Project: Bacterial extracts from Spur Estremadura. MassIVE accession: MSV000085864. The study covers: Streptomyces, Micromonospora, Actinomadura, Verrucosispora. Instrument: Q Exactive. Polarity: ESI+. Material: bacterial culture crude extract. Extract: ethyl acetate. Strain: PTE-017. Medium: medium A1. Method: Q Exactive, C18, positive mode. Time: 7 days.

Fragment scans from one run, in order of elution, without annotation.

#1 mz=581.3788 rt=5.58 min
m/z	392.2791	358.2547	161.0959	175.1116	434.2894	189.1272	581.3745	245.1898	482.3821	147.0803	145.1334	536.4134	105.0702	500.3920	203.1431	133.1012
Intensity	1000	732	582	489	434	239	205	174	110	109	65	47	43	40	38	38

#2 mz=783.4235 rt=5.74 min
m/z	358.2547	175.1116	161.0959	783.4224	189.1272	357.2580	245.1897	147.0803	274.1606	288.1759
Intensity	1000	173	156	128	71	56	55	42	36	32

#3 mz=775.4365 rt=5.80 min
m/z	392.2793	161.0960	628.3475	175.1116	189.1273	147.0804	245.1900	332.2580	87.0446	384.1652	203.1431	105.0700	382.1509	119.0854	133.1012	147.1171
Intensity	1000	583	553	468	219	168	148	112	92	71	65	49	44	43	40	33

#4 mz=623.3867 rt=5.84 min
m/z	358.2547	623.3862	161.0959	175.1116	189.1272	245.1897	357.2579	274.1605
Intensity	1000	149	125	122	62	47	36	32

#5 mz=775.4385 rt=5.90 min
m/z	392.2792	161.0959	175.1116	628.3475	350.2686	189.1271	147.0803	245.1898	87.0445	203.1427	670.3575	133.1013	332.2572	119.0856	105.0701	586.3367	151.0751	382.1496	165.0909	374.2698	161.1326
Intensity	1000	504	466	446	386	196	177	117	79	54	53	47	46	43	38	37	35	35	32	31	30

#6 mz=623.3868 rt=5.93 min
m/z	358.2547	434.2896	175.1116	161.0959	623.3864	189.1272	245.1897	147.0803	234.1294	87.0445	357.2581	203.1430
Intensity	1000	438	341	250	159	142	108	90	48	46	41	39

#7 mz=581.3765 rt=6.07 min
m/z	392.2791	161.0960	434.2899	175.1116	189.1273	147.0804	245.1898	203.1430	87.0446	350.2689	105.0703	133.1012
Intensity	1000	441	434	350	190	139	117	49	44	43	39	33

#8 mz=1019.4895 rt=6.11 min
m/z	358.2549	161.0960	175.1117	189.1272	245.1899	357.2582	147.0804	1019.4925	274.1606
Intensity	1000	226	176	109	87	82	63	43	40

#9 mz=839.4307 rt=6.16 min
m/z	414.2612	448.1577	692.3401	161.0960	319.0787	175.1117	374.2686	332.2583	189.1275	171.0628	245.1900	147.0803	650.3130	434.2898
Intensity	1000	344	267	216	195	166	132	110	94	90	81	66	41	35

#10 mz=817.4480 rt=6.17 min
m/z	392.2794	161.0960	175.1117	670.3584	189.1273	147.0804	245.1898	87.0445	203.1431	105.0702	119.0858
Intensity	1000	446	325	255	172	130	107	64	45	42	35

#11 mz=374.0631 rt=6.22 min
m/z	98.9846	174.9921	252.9970	176.9890	329.0049	251.0000
Intensity	1000	248	148	126	93	71

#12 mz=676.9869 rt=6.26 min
m/z	350.9869	348.9899	98.9846	272.9818	274.9788	139.0154	174.9920	176.9890	252.9966
Intensity	1000	985	220	216	100	68	49	40	30
